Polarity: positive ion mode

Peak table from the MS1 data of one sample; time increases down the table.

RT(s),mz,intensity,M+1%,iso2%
180,116.983,8.1e0,-,-
180,149.958,7.1e0,-,-
181,111.988,1.5e1,-,-
181,159.973,1.2e1,-,-
181,110.025,1.1e1,-,-
183,236.938,8.1e0,-,-
183,115.971,1.5e1,-,-
184,145.934,1.6e1,-,-
184,143.047,8.1e0,-,-
184,117.937,6.1e0,-,-
185,156.963,7.3e0,-,-
186,253.114,3.6e1,-,-
186,186.955,2.7e1,-,-
187,100.510,7.1e0,-,-
188,143.965,9.1e0,-,-
188,130.013,1.4e1,-,-
188,157.089,6.1e0,-,-
189,700.106,4.3e1,-,-
189,171.992,1.3e1,-,-
190,111.026,2.8e1,-,-
190,111.991,1.5e1,-,-
190,154.989,1.4e1,-,-
191,158.009,3.3e1,-,-
191,116.074,9.1e0,-,-
191,143.047,7.1e0,-,-
191,141.962,4.5e1,-,-
191,110.024,1.3e1,-,-
191,139.993,7.1e0,-,-
192,128.956,4.5e1,-,-
192,146.065,2.8e1,-,-
193,100.516,7.1e0,-,-
193,307.161,3.6e1,-,-
193,207.069,2.7e1,-,-
193,102.101,6.1e0,-,-
194,111.985,1.3e1,-,-
194,158.004,3.5e1,-,-
194,115.971,1.4e1,-,-
194,126.964,6.1e0,-,-
195,597.119,6.1e0,-,-
195,237.120,2.2e1,-,-
195,145.936,1.6e1,-,-
195,115.077,6.1e0,-,-
196,169.979,1.5e1,-,-
197,128.954,4.9e1,-,-
197,158.008,3.0e1,-,-
197,114.970,1.1e1,-,-
198,114.975,1.6e1,-,-
198,112.017,1.2e1,-,-
198,102.019,1.7e1,-,-
198,115.974,1.1e1,-,-
199,130.010,1.2e1,-,-
199,102.099,6.1e0,-,-
200,139.988,8.1e0,-,-
200,139.028,7.1e0,-,-
201,604.146,1.3e1,-,-
201,115.968,1.4e1,-,-
202,112.021,9.9e0,-,-
202,377.586,6.1e0,-,-
204,114.975,1.1e1,-,-
204,143.045,1.0e1,-,-
204,111.989,2.0e1,-,-
205,139.995,6.1e0,-,-
205,145.936,1.4e1,-,-
206,193.927,7.5e0,-,-
208,787.177,3.9e1,-,-
208,117.943,1.2e1,-,-
209,186.956,4.0e1,-,-
209,111.025,3.3e1,-,-
209,110.022,1.9e1,-,-
209,279.129,1.3e1,-,-
209,154.967,7.6e0,-,-
210,130.014,1.3e1,-,-
210,149.954,6.1e0,-,-
211,611.120,3.9e1,-,-
211,374.215,1.8e1,-,-
211,117.938,8.4e0,-,-
211,114.974,1.5e1,-,-
211,177.053,6.1e0,-,-
212,112.023,1.0e1,-,-
212,110.025,8.7e0,-,-
214,102.096,9.6e0,-,-
214,110.021,9.1e0,-,-
214,184.981,7.1e0,-,-
214,102.020,1.4e1,-,-
215,182.979,1.8e1,-,-
215,145.936,1.2e1,-,-
216,131.978,6.1e0,-,-
216,158.002,3.3e1,-,-
217,695.032,2.1e1,-,-
217,436.155,3.6e1,-,-
217,111.989,1.1e1,-,-
218,208.940,8.1e0,-,-
218,128.955,4.6e1,-,-
219,130.016,1.7e1,-,-
219,117.944,1.0e1,-,-
220,450.097,1.2e1,-,-
220,449.078,4.6e1,-,-
220,444.198,1.3e1,-,-
221,147.046,1.8e1,-,-
221,102.021,1.4e1,-,-
222,115.969,1.4e1,-,-
222,145.932,1.1e1,-,-
222,171.998,8.1e0,-,-
223,182.963,1.2e1,-,-
225,186.960,3.4e1,-,-
225,112.020,1.7e1,-,-
225,100.515,9.1e0,-,-
226,667.817,6.1e0,-,-
227,596.127,2.2e1,-,-
227,452.149,1.8e1,-,-
227,111.984,1.3e1,-,-
227,601.115,7.1e0,-,-
228,608.576,4.7e1,-,-
228,609.063,3.9e1,-,-
228,564.091,3.8e1,39,-
228,924.567,2.5e1,-,-
228,634.522,2.4e1,-,-
228,585.399,2.1e1,-,-
228,318.522,7.2e0,-,-
228,593.084,6.1e0,-,-
228,620.051,1.5e1,-,-
228,924.059,1.3e1,-,-
229,675.048,2.5e1,-,-
229,143.046,6.1e0,-,-
229,111.024,3.0e1,-,-
231,102.020,2.0e1,-,-
231,130.012,1.7e1,-,-
231,474.231,9.1e0,-,-
231,158.006,3.4e1,-,-
231,186.952,3.2e1,-,-
231,603.087,2.7e1,-,-
232,406.146,3.8e1,-,-
232,407.143,8.8e0,-,-
232,102.100,6.1e0,-,-
233,128.953,4.1e1,-,-
233,422.143,3.5e1,-,-
233,341.125,2.8e1,-,-
233,112.024,1.3e1,-,-
234,102.016,1.5e1,-,-
234,117.946,8.1e0,-,-
234,1228.135,7.1e0,-,-
235,667.041,5.0e1,-,-
235,209.154,4.1e1,-,-
235,450.079,3.4e1,-,-
235,102.021,1.3e1,-,-
235,613.714,4.6e1,-,-
235,1222.222,3.4e1,-,-
236,545.005,3.3e1,-,-
236,334.032,1.4e1,-,-
236,710.036,1.3e1,-,-
236,706.035,1.1e1,-,-
236,159.965,1.0e1,-,-
237,186.956,3.7e1,-,-
237,130.006,1.3e1,-,-
237,758.161,1.2e1,-,-
237,100.514,1.0e1,-,-
237,349.113,7.1e0,-,-
238,640.236,1.9e1,-,-
238,177.052,1.5e1,-,-
238,115.966,1.0e1,-,-
238,114.975,9.9e0,-,-
239,111.022,3.3e1,-,-
239,154.992,1.3e1,-,-
239,112.020,1.2e1,-,-
241,141.966,4.4e1,-,-
241,126.968,9.1e0,-,-
241,186.951,3.1e1,-,-
241,159.964,1.0e1,-,-
241,406.179,7.9e0,-,-
242,111.025,3.7e1,-,-
242,156.971,8.7e0,-,-
243,432.258,6.1e0,-,-
243,445.094,2.8e1,-,-
243,667.051,2.8e1,-,-
244,593.081,3.7e1,-,-
244,330.541,3.7e1,-,-
244,603.073,2.4e1,-,-
244,280.024,1.4e1,-,-
244,595.122,2.0e1,-,-
245,100.514,6.1e0,-,-
246,435.986,3.3e1,-,-
246,434.993,1.3e1,-,-
247,322.161,2.5e1,-,-
248,111.989,1.8e1,-,-
248,151.044,3.1e1,-,-
248,117.939,1.1e1,-,-
249,159.966,1.1e1,-,-
249,169.978,1.1e1,-,-
249,618.041,2.7e1,-,-
249,664.028,1.5e1,-,-
249,619.023,1.2e1,-,-
249,112.966,1.0e1,-,-
250,610.225,3.7e1,-,-
250,547.120,4.1e1,-,-
250,186.954,2.9e1,-,-
251,145.939,1.3e1,-,-
251,145.933,7.1e0,-,-
252,611.131,2.3e1,-,-
252,375.121,9.1e0,-,-
253,102.019,1.8e1,-,-
